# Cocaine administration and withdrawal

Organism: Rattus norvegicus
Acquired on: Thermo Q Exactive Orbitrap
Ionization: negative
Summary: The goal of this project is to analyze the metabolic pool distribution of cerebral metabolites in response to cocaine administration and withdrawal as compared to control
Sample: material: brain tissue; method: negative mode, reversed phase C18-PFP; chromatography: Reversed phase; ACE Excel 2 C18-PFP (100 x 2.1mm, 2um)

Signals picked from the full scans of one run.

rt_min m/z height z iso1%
2.42 729.0 1.1e4 1 71
2.42 368.1 6.8e3 - -
2.42 851.3 2.0e4 1 86
2.42 463.2 1.1e4 1 30
2.43 370.2 1.1e4 1 36
2.43 983.5 9.4e3 1 63
2.43 792.7 9.0e3 - -
2.44 260.1 3.1e4 - -
2.44 322.2 2.5e4 1 20
2.44 373.1 1.5e4 - -
2.44 617.4 1.2e4 - -
2.44 725.9 1.0e4 - -
2.44 305.2 5.9e3 - -
2.45 314.1 8.5e3 - -
2.45 327.1 8.4e3 - -
2.46 192.0 4.8e4 1 11
2.46 783.1 4.4e4 - -
2.46 231.1 3.4e4 - -
2.46 506.2 8.1e3 - -
2.46 261.1 4.1e4 1 12
2.46 921.4 7.4e3 - -
2.46 549.2 6.4e3 - -
2.47 275.2 2.3e4 - -
2.47 691.1 7.1e3 - -
2.47 457.2 6.8e3 - -
2.48 446.2 1.3e4 1 22
2.49 222.1 1.1e4 - -
2.49 914.7 1.0e4 - -
2.49 227.1 1.0e4 - -
2.49 417.3 8.9e3 - -
2.49 297.1 7.0e3 - -
2.49 658.1 6.8e3 - -
2.49 351.1 7.0e3 - -
2.49 273.1 6.5e3 - -
2.49 206.1 5.9e3 - -
2.50 203.1 9.0e3 - -
2.50 931.6 6.0e3 - -
2.51 912.5 2.0e4 1 45
2.51 885.2 1.8e4 1 27
2.51 402.2 6.5e3 1 42
2.52 380.1 4.1e4 1 18
2.52 884.6 2.1e4 1 53
2.52 450.2 1.3e4 1 19
2.52 363.1 8.2e3 - -
2.53 822.4 1.8e4 1 81
2.53 245.2 1.4e4 - -
2.53 954.2 9.7e3 - -
2.54 284.2 7.5e3 - -
2.54 748.4 6.4e3 1 62
2.54 571.5 6.3e3 - -
2.54 549.3 1.0e4 - -
2.55 126.1 1.6e4 - -
2.55 661.4 1.0e4 - -
2.55 662.0 7.4e3 - -
2.56 221.0 3.2e4 1 12
2.56 578.0 6.6e3 - -
2.57 214.1 1.8e4 - -
2.57 144.0 1.8e4 - -
2.57 990.2 9.9e3 - -
2.57 427.3 6.0e3 - -
2.58 989.6 8.1e3 - -
2.58 728.6 6.1e3 - -
2.58 309.0 5.2e4 1 13
2.58 576.2 1.4e4 1 38
2.58 729.1 8.3e3 1 39
2.58 566.4 7.4e3 - -
2.59 215.1 1.8e4 1 22
2.59 265.2 9.7e3 - -
2.59 441.1 6.6e3 1 46
2.59 486.2 6.6e3 - -
2.60 373.2 1.3e4 - -
2.60 302.2 1.1e4 - -
2.60 372.2 7.0e3 - -
2.61 829.0 3.6e4 1 46
2.61 851.2 2.0e4 1 69
2.62 436.1 2.4e4 1 29
2.62 512.1 9.9e3 1 42
2.62 873.2 8.2e3 1 73
2.62 206.6 8.2e3 - -
2.62 840.3 6.5e3 1 52
2.62 857.9 1.8e4 1 35
2.62 271.2 1.7e4 1 27
2.62 453.9 1.2e4 - -
2.62 828.4 9.4e3 - -
2.62 500.4 8.1e3 - -
2.62 708.1 7.1e3 - -
2.63 858.2 2.2e4 1 29
2.63 751.1 2.0e4 1 37
2.63 804.0 1.3e4 1 65
2.64 194.0 2.4e4 1 18
2.64 411.1 1.4e4 1 19
2.64 800.9 8.3e3 - -
2.64 610.1 6.4e3 - -
2.64 664.6 6.1e3 1 43
2.65 755.1 3.7e4 1 48
2.65 750.8 2.1e4 1 35
2.65 288.2 1.9e4 1 28
2.65 275.1 1.4e4 - -
2.65 826.0 7.6e3 - -
2.65 803.1 6.9e3 - -
2.65 677.3 6.2e3 - -
2.65 742.1 6.2e3 1 56
2.65 409.3 5.9e3 - -
2.65 123.0 7.5e3 - -
2.66 973.2 7.2e3 1 79
2.67 878.4 1.1e4 1 53
2.67 819.4 9.9e3 1 59
2.67 208.2 7.8e3 - -
2.67 444.2 7.8e3 - -
2.67 254.1 6.7e3 - -
2.67 338.2 6.1e3 - -
2.68 342.2 7.1e3 - -
2.69 424.1 3.7e4 1 25
2.69 932.6 9.5e3 1 55
2.69 241.1 6.7e3 - -
2.69 761.2 6.6e3 - -
2.69 570.5 6.6e3 - -
2.69 875.2 8.1e3 1 44
2.69 334.1 6.4e3 - -
2.70 562.2 1.6e4 1 34
2.70 344.2 7.8e3 - -
2.71 271.2 2.0e4 - -
2.71 951.1 1.3e4 1 50
2.71 952.5 5.9e3 - -
2.72 917.3 1.3e4 - -
2.72 373.1 1.2e4 - -
2.72 471.4 1.0e4 1 33
2.72 571.3 8.3e3 1 51
2.72 916.6 1.1e4 - -
2.72 468.2 7.9e3 - -
2.72 522.2 6.1e3 - -
2.73 802.0 3.2e4 - -
2.73 814.4 1.9e4 - -
2.73 498.0 9.7e3 - -
2.73 997.0 8.0e3 - -
2.73 847.9 6.1e3 - -
2.73 371.3 5.9e3 - -
2.74 828.8 2.3e4 1 40
2.74 837.1 2.1e4 1 81
2.74 355.2 1.4e4 1 23
2.74 199.5 9.7e3 - -
2.74 859.2 8.1e3 1 69
2.74 383.2 7.3e3 - -
2.74 996.7 6.4e3 1 70
2.74 828.1 6.2e3 - -
2.75 436.2 1.9e4 - -
2.75 588.0 1.2e4 1 50
2.75 655.5 9.6e3 - -
2.75 304.1 9.4e3 - -
2.75 674.2 6.1e3 - -
2.76 843.6 1.3e4 - -
2.76 655.2 7.1e3 1 40
2.76 378.1 2.4e4 1 27
2.76 780.7 2.2e4 1 28
2.76 242.2 1.6e4 1 22
2.76 380.2 1.5e4 1 34
2.76 843.1 1.0e4 1 80
2.76 520.2 9.6e3 1 52
2.76 467.2 9.4e3 - -
2.76 793.3 7.8e3 1 44
2.76 848.3 6.7e3 1 45
2.76 480.2 5.8e3 1 43
2.77 823.2 4.0e4 1 47
2.77 800.3 2.6e4 - -
2.77 230.1 1.8e4 1 22
2.77 207.0 8.8e3 - -
2.77 192.1 7.8e3 - -
2.77 359.3 7.5e3 - -
2.77 847.3 6.9e3 - -
2.78 845.2 1.6e4 1 49
2.78 631.3 9.5e3 1 48
2.79 425.3 1.2e4 1 46
2.79 969.1 1.2e4 - -
2.79 462.1 6.1e3 - -
2.80 911.4 6.8e3 1 69
2.80 305.1 1.1e4 1 25
2.80 862.1 6.1e3 - -
2.81 377.2 7.5e3 - -
2.81 780.4 7.5e3 - -
2.81 298.1 7.4e3 - -
2.81 861.1 6.1e3 - -
2.81 974.9 5.9e3 - -
2.82 410.3 2.5e4 1 28
2.82 736.2 1.4e4 - -
2.82 413.4 9.0e3 - -
2.83 265.1 1.2e4 - -
2.83 749.7 1.1e4 - -
2.83 492.3 6.1e3 - -
2.83 818.4 5.8e3 - -
2.83 750.0 2.7e4 1 16
2.83 379.2 2.3e4 - -
2.83 761.2 1.4e4 1 44
2.83 263.2 1.2e4 - -
2.84 807.6 1.4e4 1 39
2.84 750.9 1.4e4 - -
2.84 359.1 1.1e4 - -
2.84 229.2 6.9e3 - -
2.84 810.4 5.9e3 1 64
2.85 574.2 2.1e4 1 31
2.85 515.3 8.1e3 1 51
2.85 607.7 5.7e3 - -
2.86 522.1 1.8e4 1 21
2.86 940.3 1.2e4 - -
2.86 354.2 8.0e3 - -
2.86 939.3 7.3e3 - -
2.86 524.2 6.2e3 - -
2.87 543.4 1.9e4 1 25
2.87 724.6 9.4e3 - -
2.87 162.1 6.0e3 - -
2.87 511.3 5.8e3 - -
2.87 206.0 2.6e4 1 23
2.87 340.3 7.4e3 - -
2.87 350.2 6.5e3 - -
2.87 966.7 5.8e3 - -
2.88 699.1 2.2e4 1 29
2.88 721.1 9.5e3 - -
2.88 238.1 6.1e3 - -
2.88 267.2 5.9e3 - -
2.89 336.1 3.3e4 1 20
2.89 441.3 9.1e3 - -
2.89 279.1 8.1e3 - -
2.89 596.3 7.7e3 - -
2.89 388.1 7.7e3 - -
2.89 465.2 6.3e3 - -
2.90 660.1 1.1e4 - -
2.90 318.2 1.1e4 - -
2.90 691.7 9.9e3 - -
2.90 657.9 7.8e3 - -
2.90 332.1 7.1e3 - -
2.90 283.3 6.8e3 - -
2.90 643.8 6.7e3 - -
2.90 496.8 6.4e3 - -
2.90 942.8 6.0e3 - -
2.90 545.0 5.9e3 - -
2.90 894.2 4.8e4 1 29
2.90 838.9 2.8e4 1 48
2.90 328.3 2.3e4 1 31
2.90 960.0 1.5e4 1 31
2.90 636.1 1.4e4 - -
2.90 906.2 1.3e4 - -
2.90 330.1 1.3e4 - -
2.90 859.2 1.3e4 1 79
2.90 143.1 1.0e4 - -
2.90 319.2 9.8e3 - -
2.90 509.4 9.5e3 1 51
2.90 955.1 7.6e3 - -
2.90 430.3 7.5e3 - -
2.90 429.3 7.4e3 - -
2.90 694.0 7.3e3 1 51
2.90 296.1 7.2e3 - -
2.90 240.1 6.7e3 - -
2.90 385.0 6.5e3 - -
2.90 812.1 6.2e3 1 64
2.90 645.0 6.1e3 - -
2.91 823.0 5.2e4 1 38
2.91 181.0 5.1e4 1 16
2.91 841.0 3.2e4 - -
2.91 640.0 3.1e4 1 40
2.91 622.2 3.0e4 1 42
2.91 842.1 2.8e4 1 57
2.91 642.0 2.6e4 - -
2.91 748.7 1.4e4 1 43
2.91 851.9 1.1e4 - -
2.91 428.3 1.1e4 - -
2.91 624.3 1.1e4 1 42
2.91 916.1 1.0e4 - -
2.91 915.0 1.0e4 - -
2.91 662.1 1.0e4 1 52
2.91 861.1 9.7e3 1 87
2.91 479.3 9.1e3 - -
2.91 634.2 8.6e3 - -
2.91 961.8 8.4e3 - -
2.91 864.1 8.2e3 - -
2.91 639.2 8.0e3 - -
2.91 519.0 7.7e3 - -
2.91 892.4 7.7e3 1 82
2.91 891.0 7.3e3 - -
2.91 941.0 7.3e3 - -
2.91 766.3 7.0e3 - -
2.91 987.2 6.9e3 - -
2.91 439.1 6.9e3 - -
2.91 929.6 6.8e3 - -
2.91 435.2 6.6e3 - -
2.92 183.0 2.6e4 - -
2.92 849.1 1.9e4 1 65
2.92 436.9 1.7e4 1 43
2.92 171.1 1.1e4 - -
2.92 922.1 1.1e4 - -
2.92 258.1 9.4e3 - -
2.92 517.3 8.9e3 1 55
2.92 826.8 8.9e3 - -
2.92 920.9 8.3e3 - -
2.92 316.1 7.5e3 - -
2.92 277.1 7.4e3 - -
2.92 847.9 6.8e3 - -
2.92 223.1 6.6e3 - -
2.92 339.3 6.5e3 - -
2.92 977.5 6.5e3 - -
2.92 228.2 6.1e3 - -
2.92 656.1 6.0e3 - -
2.92 664.3 5.9e3 - -
2.92 858.2 5.8e3 - -
2.92 474.3 5.3e4 1 24
2.92 922.9 4.5e4 1 17
2.92 959.3 1.7e4 - -
2.92 383.2 1.4e4 - -
2.92 932.6 1.2e4 - -
2.92 982.1 1.2e4 1 64
2.92 803.8 1.2e4 - -
2.92 750.3 1.1e4 - -
2.92 559.1 9.7e3 - -
2.92 638.0 8.8e3 - -
2.92 466.2 8.7e3 - -
2.92 487.0 8.5e3 - -
2.92 865.8 8.2e3 - -
2.92 298.2 7.6e3 - -
2.92 980.1 7.3e3 - -
2.92 281.3 7.3e3 - -
2.92 484.2 6.5e3 - -
2.92 457.3 6.3e3 - -
2.92 903.7 6.1e3 - -
2.92 971.4 5.9e3 1 77
2.92 934.5 5.8e3 - -
2.92 635.2 5.7e3 - -
2.93 270.0 3.7e4 - -
2.93 945.4 3.5e4 1 32
2.93 581.1 2.9e4 1 49
2.93 946.4 2.4e4 - -
2.93 446.0 1.9e4 - -
2.93 583.1 1.8e4 1 36
2.93 559.8 1.5e4 - -
2.93 781.8 1.4e4 - -
2.93 492.1 1.2e4 - -
2.93 943.8 9.7e3 - -
2.93 560.7 9.5e3 1 36
2.93 343.2 9.3e3 - -
2.93 477.3 8.3e3 - -
2.93 558.2 7.5e3 - -
2.93 952.3 6.7e3 - -
2.93 806.1 6.3e3 - -
2.93 801.9 6.3e3 1 67
2.93 942.2 5.8e3 - -
2.93 805.4 5.8e3 - -
2.94 900.0 4.1e4 1 25
2.94 608.0 3.8e4 1 29
2.94 731.8 1.8e4 - -
2.94 605.3 1.7e4 - -
2.94 491.1 1.4e4 - -
2.94 443.4 1.4e4 - -
2.94 444.1 1.4e4 - -
2.94 733.9 1.3e4 - -
2.94 908.9 1.2e4 1 59
2.94 585.2 9.0e3 - -
2.94 842.9 7.5e3 - -
2.94 654.0 7.3e3 1 43
2.94 300.2 6.5e3 - -
2.94 725.0 5.2e4 1 28
2.94 991.5 2.9e4 1 22
2.94 660.9 1.1e4 - -
2.94 967.8 8.7e3 - -
2.94 293.3 8.6e3 - -
2.94 699.6 7.7e3 - -
2.94 838.1 7.5e3 - -
2.94 885.7 6.1e3 - -
2.94 920.0 6.0e3 - -
2.95 991.2 3.4e4 1 50
2.95 888.7 3.2e4 1 47
2.95 834.6 1.4e4 - -
2.95 747.2 1.4e4 - -
2.95 272.1 7.0e3 - -
2.96 743.1 4.0e4 1 57
2.96 745.2 3.8e4 1 43
2.96 381.9 1.9e4 - -
2.96 384.0 9.7e3 1 39
2.96 458.0 6.8e3 - -
2.97 767.0 9.1e3 1 50
2.97 764.4 6.6e3 - -
2.98 241.1 1.5e4 - -
2.98 602.1 1.1e4 1 56
2.98 601.6 1.0e4 - -
2.98 748.3 8.5e3 1 72
2.98 981.6 6.6e3 - -
2.98 866.3 1.2e4 - -
2.98 765.0 9.7e3 1 51
2.98 604.0 7.6e3 - -
2.99 837.2 9.8e3 - -
2.99 777.2 7.5e3 1 49
3.00 642.4 1.5e4 1 28
3.00 758.0 1.3e4 1 77
3.00 780.0 7.4e3 - -
3.00 735.9 5.1e4 1 42
3.00 737.9 2.7e4 1 46
3.00 750.3 2.6e4 - -
3.00 704.8 1.5e4 - -
3.00 705.5 1.1e4 - -
3.00 760.2 7.8e3 - -
3.00 893.0 7.7e3 - -
3.00 848.9 6.9e3 - -
3.01 770.4 2.0e4 1 46
3.01 775.3 1.8e4 1 45
